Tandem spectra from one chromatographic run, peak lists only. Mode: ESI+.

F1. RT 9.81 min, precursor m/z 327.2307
327.2284:100 325.2166:33 285.2816:21 267.2735:17 249.0590:14 267.2084:13 268.9093:12 278.0917:12 254.2366:12 286.3011:11 242.9535:11 267.1694:11 325.1594:11 325.3137:11 312.9948:11 313.1674:11 227.9161:10 287.3034:10 121.0118:10 244.9211:10 274.0212:10 186.9218:10

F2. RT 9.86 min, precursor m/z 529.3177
529.3168:100 458.8602:21 504.8667:19 326.8951:19 515.3351:19 527.2778:17 253.0481:17 373.8860:16 419.2175:16 456.3569:16 279.1881:15 482.8343:15 510.7866:14 527.3500:14 191.1714:14 330.9702:14 361.8624:14 386.0357:13 481.9251:13 218.9564:12 423.8264:12 448.2306:12

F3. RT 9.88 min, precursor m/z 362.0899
362.0887:100 172.1154:43 156.9906:37 301.1369:33 228.0824:26 276.2397:16 323.0027:15 116.0525:15 297.0597:15 267.0101:14 191.0613:13 250.9724:13 232.9249:13 344.2398:13 259.0605:13 298.8736:12 251.2058:12 111.0090:11 346.0848:11 133.0975:11 150.1250:11 173.1219:11

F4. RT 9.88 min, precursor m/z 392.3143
392.3142:100 328.0044:9 331.8361:9 347.1705:9 347.1260:9 359.9229:8 390.2927:8 252.0898:8 369.9903:8 107.9698:7 145.8616:7 327.2263:7 127.8848:7 285.1823:7 261.0600:7 286.9495:7 229.9186:7 362.0139:7 371.2623:7 300.9035:6 313.2168:6 135.0008:6

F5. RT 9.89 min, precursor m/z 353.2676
353.2668:100 335.3055:12 151.1485:11 351.2502:11 235.1993:11 249.1534:10 261.1339:10 184.0704:9 332.8774:9 336.2993:9 274.2586:9 312.0450:9 229.1166:8 311.9431:8 186.1391:8 237.1047:8 317.0607:8 337.0808:8 105.0695:8 275.2384:7 338.6941:7 162.9178:7

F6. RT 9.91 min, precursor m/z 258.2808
258.2778:100 158.9240:16 256.3011:16 172.1100:14 215.1331:14 256.2707:14 199.0211:13 219.1685:13 149.0419:12 146.9332:12 241.9156:12 160.9829:11 195.9615:10 239.1331:10 170.0224:8 204.9238:7

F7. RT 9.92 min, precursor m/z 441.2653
441.2635:100 402.0224:19 438.7569:16 237.8500:15 140.9381:14 399.0752:14 188.9436:14 249.1597:13 317.8408:13 438.4962:12 157.0977:12 282.0167:12 341.8403:11 430.3165:11 438.3309:11 439.4942:11 214.1098:11 359.8739:11 360.8448:11 370.9557:11 439.5206:11 309.2285:10

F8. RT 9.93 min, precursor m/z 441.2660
441.2625:100 374.9758:15 243.1149:12 146.1117:12 323.2137:12 369.9022:12 311.1913:11 209.1100:11 421.8008:11 107.0885:11 352.0190:11 397.9070:11 400.1492:11 178.1754:10 213.1672:10 330.8398:10 278.1913:10 146.0828:10 136.0805:10 359.2473:9 378.9170:9 418.0732:9

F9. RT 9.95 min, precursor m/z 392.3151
392.3114:100 360.0113:12 276.0842:11 257.0655:11 362.1502:10 340.0212:10 269.0791:9 326.9419:9 325.9387:9 390.2899:9 315.1534:8 165.9726:8 242.0703:8 252.0486:8 293.9430:8 349.0010:8 233.9709:7 225.0541:7 149.0249:7 211.8993:7 282.9215:7 348.0164:7

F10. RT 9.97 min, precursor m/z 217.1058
217.1036:100 91.0543:9 176.9714:7 174.9545:6 195.9698:6 134.9568:5 133.0608:5 158.9641:4 174.0002:4 132.9254:4

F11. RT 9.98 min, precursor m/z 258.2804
258.2765:100 235.9019:24 149.0662:22 133.0814:20 241.0774:20 167.0538:19 181.0533:17 256.3035:16 140.9192:16 241.1547:16 143.1320:15 163.1033:15 105.0349:14 235.9630:14 242.2748:14 127.9658:13 155.0787:12 202.8918:11 204.8924:10 239.1469:9 148.9447:8

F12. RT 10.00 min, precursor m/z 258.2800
258.2809:100 212.1456:29 105.0715:27 217.1196:24 149.0467:24 199.1137:22 217.9679:22 160.9853:21 188.1728:21 256.2683:21 219.1065:21 226.1109:19 256.3098:19 132.9850:18 175.0229:18 183.9974:18 197.1499:17 202.1667:16 101.9474:13 219.2096:11

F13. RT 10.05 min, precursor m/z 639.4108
639.4055:100 327.2311:10 553.2894:7 155.0638:4 199.0838:4 188.0909:4 562.6595:4 594.5098:3 171.0633:3 160.0800:3 325.2204:3 173.9083:3 560.7681:3 328.1844:3 343.1291:3 135.0007:3 200.1006:3 375.1994:3 237.1597:3 339.1953:3 631.0757:3 326.8806:3

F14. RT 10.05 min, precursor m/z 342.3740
342.3717:100 230.2484:13 290.1236:11 308.3015:10 260.0319:9 101.9594:9 163.0790:8 211.9485:8 294.9606:7 324.3636:7 212.2389:7 217.1958:7 147.0779:7 172.1621:6 285.2157:6 300.9034:6 277.9590:6 288.9215:6 316.9436:6 325.1773:5 340.1918:5 319.0516:4

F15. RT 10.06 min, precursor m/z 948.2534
327.2284:100 328.2338:27 644.0007:22 325.2184:11 371.1663:9 401.9106:7 599.9229:6 898.3289:6 789.4249:6 945.5067:6 644.9949:6 329.2055:5 458.1483:5 809.7230:5 548.1251:5 331.2235:5 304.9247:5 324.1982:5 132.9804:5 270.9693:5 326.2194:5 884.9638:5

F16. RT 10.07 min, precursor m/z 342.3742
342.3717:100 184.0784:14 311.1174:14 243.9596:13 230.2447:13 301.1378:13 276.9511:12 299.1900:12 340.1857:11 219.1006:11 215.1592:10 301.2141:10 212.2383:9 324.3559:9 174.1787:9 288.1541:9 337.9032:8 267.2767:8 173.0563:7

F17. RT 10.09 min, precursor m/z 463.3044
463.3028:100 381.9252:14 171.0620:13 460.9386:12 142.9725:12 215.0863:11 330.1451:11 249.0371:11 404.9006:10 406.1791:10 377.1988:10 241.0406:10 386.1855:10 312.0625:10 226.0033:10 299.1763:10 401.8549:10 383.8217:9 430.1779:9 129.9682:9 422.8477:9 178.9732:9

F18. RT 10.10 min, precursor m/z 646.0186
644.0125:100 345.1052:10 325.2158:9 327.2340:8 320.1736:6 644.4283:5 646.0281:5 311.2018:4 620.9825:4 604.4258:4 365.6847:4 472.8415:4 109.1205:4 467.9510:4 107.9863:4 332.0753:4 316.8976:4 439.8891:3 632.0961:3 251.1300:3 482.9479:3 643.9142:3

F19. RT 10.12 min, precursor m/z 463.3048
463.3020:100 215.0851:10 171.0646:10 329.8812:8 298.9147:8 362.0100:7 443.3017:7 160.0549:7 172.1125:7 447.2408:7 407.2869:6 165.1634:6 377.1878:6 337.1664:6 419.1848:6 127.0295:6 139.0753:6 252.1497:6 421.1225:6 443.3603:6 422.0746:6 231.1604:5

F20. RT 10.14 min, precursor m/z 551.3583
551.3549:100 465.2376:4 141.0490:2 199.0947:2 186.0829:2 287.1464:2 139.0706:2 200.1078:1 473.2870:1 255.0717:1 127.0342:1 215.0875:1 142.0627:1 246.1028:1 215.9306:1 155.0662:1 171.0578:1 204.0897:1 172.0629:1 425.2170:1 218.0736:1 328.8986:1

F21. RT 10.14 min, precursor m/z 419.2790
419.2755:100 190.9071:8 176.9448:7 187.0741:7 152.0722:7 184.8866:7 185.0896:7 382.9797:7 293.1367:6 349.9494:6 353.9032:6 333.1634:6 380.8678:6 204.8837:6 340.3550:6 343.3023:6 291.1652:6 417.3530:6 155.0765:5 308.2350:5 358.0071:5 217.0403:5

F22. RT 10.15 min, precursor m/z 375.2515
375.2491:100 134.9983:14 312.9137:13 279.8900:13 331.4009:11 287.1852:10 217.0609:10 320.9919:10 200.0836:9 266.0125:9 147.1261:9 249.1029:9 326.3410:9 137.9603:9 292.8690:9 244.9148:9 319.2222:9 337.0659:9 160.9903:8 328.9419:8 305.8811:8 243.7979:8

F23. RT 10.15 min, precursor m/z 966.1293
345.1053:100 346.1066:41 644.0081:32 156.1412:23 347.0986:15 903.7409:12 647.0184:11 909.7697:11 783.9432:10 407.8733:10 350.3032:10 644.9927:9 687.8371:9 107.9676:9 157.1425:9 100.0771:9 363.1011:8 543.3270:8 697.8110:8 902.2697:8 270.9724:8 278.9219:8

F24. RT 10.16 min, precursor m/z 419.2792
419.2750:100 171.0775:6 380.9377:6 391.0881:5 375.2530:5 212.9492:5 333.1816:4 368.8195:4 367.9371:4 250.9375:4 91.0087:4 357.8490:4 376.1943:4 208.9746:4 293.1313:4 298.9387:4 336.3757:3 198.9451:3 141.0490:3 374.2898:3 402.1459:3 402.8406:3

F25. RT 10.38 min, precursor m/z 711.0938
387.0116:100 389.0086:50 172.1133:31 388.0128:19 302.9187:18 201.9382:14 471.1047:14 473.1041:10 472.1039:8 390.0102:7 592.8564:7 294.0215:6 116.0587:6 213.9350:6 259.8715:5 174.1183:5 204.0841:5 211.9299:5 304.9149:5 438.9421:5 475.1111:5 675.3987:5

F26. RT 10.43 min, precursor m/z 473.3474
473.3434:100 409.4384:16 439.0045:14 384.8360:14 409.9339:13 173.0773:12 200.9517:12 405.2730:11 471.2761:10 107.9635:10 191.9910:10 409.3820:10 150.1225:10 278.8954:10 241.1206:10 422.4671:10 223.9673:9 336.9162:9 276.9512:9 349.0269:9 236.9636:9 343.2287:9

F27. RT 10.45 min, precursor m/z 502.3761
502.3725:100 200.2013:37 201.2066:17 380.1537:16 121.0162:14 173.1192:13 375.1954:12 184.9408:11 282.9013:11 314.8072:11 293.1757:11 366.8882:10 381.1982:10 401.2326:10 356.9161:10 463.2782:10 156.1860:10 179.9116:10 203.0874:10 312.9737:9 149.9909:9 204.9066:9

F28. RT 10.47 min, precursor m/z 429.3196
429.3174:100 427.3759:15 380.8914:11 172.1152:10 255.0592:10 136.9175:9 129.0826:8 201.0759:8 426.8102:8 365.0152:8 398.1929:8 370.2276:7 132.9299:7 225.1544:6 259.9260:6 402.1821:6 323.1851:6 373.8936:6 402.8728:6 339.2180:6 386.4072:6 253.0923:6

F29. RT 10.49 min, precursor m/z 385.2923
385.2918:100 327.2283:34 240.1946:11 331.0138:11 333.0135:11 145.1127:10 342.0207:10 229.0805:10 325.2195:10 363.4164:9 116.0568:9 296.1995:9 322.8884:9 362.0329:9 221.9409:9 294.9643:9 345.2302:9 247.9330:8 184.9409:8 208.9548:8 330.0116:8 361.2688:8

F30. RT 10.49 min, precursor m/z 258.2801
258.2792:100 236.9485:37 166.9741:35 139.1036:34 142.0033:33 234.9492:29 211.2018:28 191.9758:24 215.2003:22

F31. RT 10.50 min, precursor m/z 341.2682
341.2660:100 250.9157:15 242.0085:15 107.9636:14 206.0993:13 307.1846:13 198.9566:13 319.0590:13 323.2282:12 149.9325:11 283.2632:11 302.1442:11 219.8556:10 299.1971:10 297.0049:9 339.1882:9 204.9324:9 299.1455:9 324.2738:8 300.1584:7 152.1362:7 224.9306:6

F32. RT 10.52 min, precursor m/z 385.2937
385.2904:100 327.2275:17 363.2646:14 268.0162:13 361.0260:13 295.0121:12 338.6905:11 297.2039:11 313.1746:10 332.9828:10 165.1200:10 135.0031:10 356.8900:10 131.0027:9 325.2134:9 328.2462:9 354.3305:9 382.2989:9 202.0565:8 383.3386:8 276.0119:8 105.0002:8

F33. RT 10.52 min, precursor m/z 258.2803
258.2799:100 256.2607:45 197.1473:29 233.1467:27 195.1238:21 207.9892:21 174.0948:19 233.9436:18 159.1122:17 234.0319:16

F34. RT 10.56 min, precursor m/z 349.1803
349.1781:100 119.0820:13 141.9985:11 309.0918:10 97.0660:10 303.1723:9 175.9509:9 166.9869:9 179.9890:9 301.1969:9 347.2185:9 194.0410:9 315.2805:8 166.0572:8 215.1067:8 309.1828:8 347.2516:7 291.1619:7 333.2732:6 327.9862:6 305.8638:5 268.9289:5

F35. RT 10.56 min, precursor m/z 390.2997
390.2959:100 371.2506:11 248.0644:11 388.2087:10 308.8609:10 184.0676:9 222.1364:9 329.9571:9 266.9287:8 370.2084:8 288.9892:8 317.0960:7 347.2223:7 370.7906:7 135.0076:7 288.9350:7 172.1125:7 136.9315:6 370.2735:6 328.2422:6 329.2453:6 333.9384:6

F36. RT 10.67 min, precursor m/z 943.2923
322.2709:100 323.2754:31 644.0068:25 347.9050:7 645.0187:6 792.4811:6 598.9388:6 644.8967:6 325.2814:5 324.2806:5 322.3412:5 643.4548:5 616.1762:5 923.9799:5 431.1548:5 364.9695:4 595.0341:4 739.7991:4 744.1196:4 527.8568:4 631.7059:4 900.0836:4

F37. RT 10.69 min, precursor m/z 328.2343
328.2328:100 286.3082:52 287.3113:44 319.2615:28 326.3628:27 320.2794:27 300.2927:24 326.2115:24 120.0919:22 215.1360:22 216.0360:21 314.7367:21 177.1038:19 191.1796:19 301.2971:19 263.1026:18 324.8294:18 128.9809:17 285.2965:15 326.3089:15 326.3916:13

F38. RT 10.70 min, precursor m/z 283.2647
283.2621:100 105.0675:26 145.1055:23 256.1761:23 171.1167:22 234.1719:16 143.1058:15 116.1039:14 201.1296:14 148.9909:12 281.7512:12

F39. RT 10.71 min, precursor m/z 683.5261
338.2354:100 683.5262:63 384.2396:63 356.2440:50 637.5184:29 339.2415:23 326.2324:22 638.5224:19 386.2393:15 357.2534:14 385.2454:14 374.2654:12 322.2650:11 340.2328:10 403.2609:8 344.2385:8 639.5164:8 308.2260:7 614.0787:7 310.2372:7 322.2949:7 402.2404:6

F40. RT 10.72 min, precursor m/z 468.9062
468.9033:100 319.2631:59 338.2387:57 282.2785:28 356.2450:26 326.2379:20 319.7656:19 322.2767:18 339.2391:18 308.2282:16 344.2456:16 328.2673:15 345.2488:12 238.2528:11 173.0763:10 283.2787:10 295.1931:10 175.1255:9 341.2641:9 321.2407:9 357.2467:9 109.1018:8

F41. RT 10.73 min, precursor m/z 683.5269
338.2352:100 384.2420:56 683.5270:56 356.2466:50 339.2405:23 637.5150:19 326.2358:17 386.2418:16 357.2512:13 621.5398:12 325.1701:12 327.2370:11 132.0457:10 385.2374:10 403.2523:10 402.2512:10 382.2279:9 639.5413:9 308.2302:9 374.2477:9 384.3208:9 345.2369:9

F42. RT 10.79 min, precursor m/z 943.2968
322.2713:100 323.2768:26 644.0114:16 325.2083:10 327.2253:5 324.2737:5 476.8791:4 226.9497:4 474.8690:4 534.7930:4 814.8907:4 878.3457:4 409.1527:4 617.1945:4 865.2361:4 321.1668:4 322.8336:4 870.5421:4 227.9522:4 585.2249:3 378.8937:3 864.5571:3

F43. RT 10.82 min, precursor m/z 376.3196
376.3185:100 172.1231:8 207.0947:8 140.1407:8 337.1540:7 346.9481:7 334.9322:7 186.1283:6 135.1165:6 164.1139:6 276.1935:6 359.2550:6 353.0804:5 212.9233:5 228.8907:5 148.1249:5 196.0172:5 249.8734:5 309.2145:4

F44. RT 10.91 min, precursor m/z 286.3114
286.3109:100 284.3287:18 195.1126:9 181.9811:7 213.1673:6 263.1446:6 172.1178:6 208.9547:5 255.0974:5 163.1465:5 176.8894:5 252.1877:5 269.1118:5 215.1798:5 133.0975:5 202.0253:5 156.1040:4 245.1860:4 163.1084:4 268.3134:4 220.9280:4 283.1158:4

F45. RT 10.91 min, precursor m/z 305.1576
305.1567:100 289.2600:16 171.1177:16 168.9368:11 192.9116:10 287.2383:10 107.0865:10 233.9953:9 284.0877:9 121.0140:8 260.1154:8 96.0823:8 271.2381:7 138.0096:7 235.2054:7 214.9784:7 156.8932:7 173.1245:7 269.2228:6 195.8584:6 237.8254:6 285.2260:6

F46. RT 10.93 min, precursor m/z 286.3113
286.3099:100 284.3365:9 230.1086:7 205.1659:7 206.9715:7 199.1474:6 260.2373:6 213.1614:6 123.0741:6 175.1519:5 258.0332:5 178.9972:5 188.1291:5 117.9576:4 189.1624:4 284.2949:4 130.8887:4 156.0890:4 259.2398:4 98.9891:4 104.9818:4 133.0952:4

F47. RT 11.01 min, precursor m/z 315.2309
315.2299:100 293.1759:15 299.9790:14 194.9514:13 260.1187:13 294.1308:12 250.0778:12 213.1440:12 204.8924:11 253.1114:10 285.9255:9 258.9420:9 313.3049:9 300.9795:8 231.9055:7 185.1520:7

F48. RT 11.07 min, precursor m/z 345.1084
345.1067:100 156.1389:24 252.0043:8 181.9676:8 106.0346:7 240.0556:7 303.2208:7 270.9299:7 267.2051:6 262.9185:6 217.1020:6 207.0544:6 322.1089:6 230.0512:5 301.2176:5 277.9456:4 311.6825:4 157.9068:4 202.9654:4 264.2659:4

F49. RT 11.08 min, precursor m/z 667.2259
345.1050:100 156.1383:19 346.1075:13 347.1045:9 514.8334:5 564.7717:4 631.8108:4 123.1160:4 215.1738:4 383.8567:4 328.2241:4 343.2249:4 596.8948:4 157.1405:4 343.0517:4 266.9124:3 431.2332:3 363.1164:3 573.7222:3 596.2483:3 262.9185:3 327.1721:3

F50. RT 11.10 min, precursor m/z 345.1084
345.1061:100 156.1376:31 263.0283:10 223.9048:10 312.2313:9 341.1818:9 286.3125:8 229.0321:8 255.0591:7 157.1450:7 277.1831:7 194.9514:7 308.8819:7 244.8993:6 298.2235:6 314.9909:5 343.2307:5 341.2112:4 235.0345:4

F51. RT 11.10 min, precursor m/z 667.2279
345.1073:100 346.1086:31 156.1379:22 347.1053:11 365.1406:6 374.2592:6 135.0007:5 289.0738:5 432.1719:5 290.9141:5 177.1117:5 342.2155:5 553.9648:5 625.5385:5 650.4352:5 390.8640:4 571.3175:4 665.6022:4 345.6924:4 441.6982:4 363.2265:4 441.2968:4

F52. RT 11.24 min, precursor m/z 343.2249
343.2218:100 294.8854:14 304.2583:13 184.0764:10 206.9571:9 308.1933:9 312.1469:9 301.9192:9 339.9000:8 117.9597:8 101.9494:8 175.1098:8 274.1860:7 244.7810:7 286.3033:7 315.9877:7 273.1786:7 228.9418:6 283.1324:5

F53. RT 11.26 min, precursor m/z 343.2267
343.2229:100 294.9640:14 95.0453:13 284.2083:12 278.0751:11 168.8747:11 253.2601:11 304.2475:11 341.2075:10 185.1330:9 302.8813:9 304.9804:9 274.1827:8 341.1580:8 301.2245:8 284.8697:8 261.1306:7 172.1073:6

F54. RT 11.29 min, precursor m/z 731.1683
377.0786:100 374.3021:18 378.0781:16 375.3058:13 379.0695:9 417.3004:5 701.4805:5 376.3026:5 184.0762:4 729.4048:4 156.1413:4 200.9546:4 380.0741:4 646.8922:4 622.7195:4 656.4689:4 687.1331:4 272.8694:4 583.9449:4 663.1452:4 378.9440:4 384.2195:4

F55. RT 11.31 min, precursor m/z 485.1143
485.1154:100 482.8156:13 180.9516:12 467.3228:11 206.8828:10 432.2549:9 439.2466:9 353.1775:9 465.1656:9 373.1975:8 445.3459:8 331.2455:8 397.2682:8 172.1100:7 482.3578:7 156.0493:7 466.0760:7 271.8514:7 377.0714:7 407.8374:7 482.2966:6 285.8212:6

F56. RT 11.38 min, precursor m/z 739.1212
172.1145:100 739.1160:70 401.0237:65 403.0220:37 116.0509:24 419.0257:23 402.0235:14 173.1195:13 107.9656:12 174.1131:11 658.0303:10 361.0855:9 404.0642:9 400.9379:9 582.9019:9 398.2684:9 363.8945:9 418.8997:8 117.0579:8 405.0157:8 465.1312:8 601.5189:8

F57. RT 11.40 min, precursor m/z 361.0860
172.1153:100 116.0513:16 173.1155:10 361.0836:8 341.0200:4 359.2473:4 262.0029:4 174.1111:4 267.2605:4 355.2224:4 278.9021:4 224.0597:3 254.2461:3 117.0633:3 146.8849:3 192.9530:3 261.0856:3 268.3092:3 323.1922:3 230.8640:3 305.1941:3 130.0704:3

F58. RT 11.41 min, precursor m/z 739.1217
172.1151:100 401.0215:67 739.1169:56 403.0207:23 116.0534:21 173.1152:15 402.0249:14 404.0286:8 174.1127:7 419.0325:6 420.0379:6 117.0583:5 421.0369:5 244.1431:4 403.2164:4 629.0226:4 404.1161:3 405.0157:3 242.8512:3 402.1381:3 735.5612:3 389.2525:3

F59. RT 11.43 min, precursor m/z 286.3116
286.3102:100 145.0886:11 107.9677:9 213.1653:9 161.1293:9 284.2941:8 217.1607:8 185.1330:8 284.2016:7 107.0906:7 113.0597:7 197.1332:7 151.1509:7 167.0872:7 232.1691:7 119.0864:6 201.1718:6 229.1948:6 269.2260:6 219.8908:6 236.0026:6 173.1271:6

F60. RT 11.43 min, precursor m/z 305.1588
191.1603:100 280.9398:98 202.8889:94 191.1383:85 217.1988:79 289.2464:79 243.2142:76 167.9475:71 288.1677:69 242.1941:68 303.2261:61 175.1572:58 187.1395:56 162.9889:55

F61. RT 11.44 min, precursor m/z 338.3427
172.1156:100 116.0522:25 173.1181:17 95.0841:8 117.0532:7 169.0972:7 172.0499:6 338.3430:6 313.1005:6 174.1104:5 184.1729:5 155.1456:5 254.2048:5 251.0070:5 230.9426:5 254.2493:5 336.2920:5 173.8270:4 254.9225:4 336.3576:4 174.2129:3 175.8031:3

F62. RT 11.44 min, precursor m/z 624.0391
622.0288:100 540.0056:10 477.9866:6 455.9868:6 475.9946:6 558.0139:5 393.9706:5 413.9724:5 624.0306:4 351.9605:4 415.9716:4 541.0102:2

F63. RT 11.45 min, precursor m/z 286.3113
286.3087:100 157.1015:14 163.1160:8 158.0870:8 159.1187:8 239.0946:7 165.1225:7 213.1633:7 216.1823:7 248.1491:7 135.0007:7 187.1450:7 284.2889:7 127.1117:6 102.0921:6 117.0709:6 159.1397:6 149.1366:6 214.1650:6 185.1316:5 158.1071:5 173.1271:5

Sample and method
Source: Streptococcus oralis
Acquired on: maXis
Sample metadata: material: biofilm extract
Dataset: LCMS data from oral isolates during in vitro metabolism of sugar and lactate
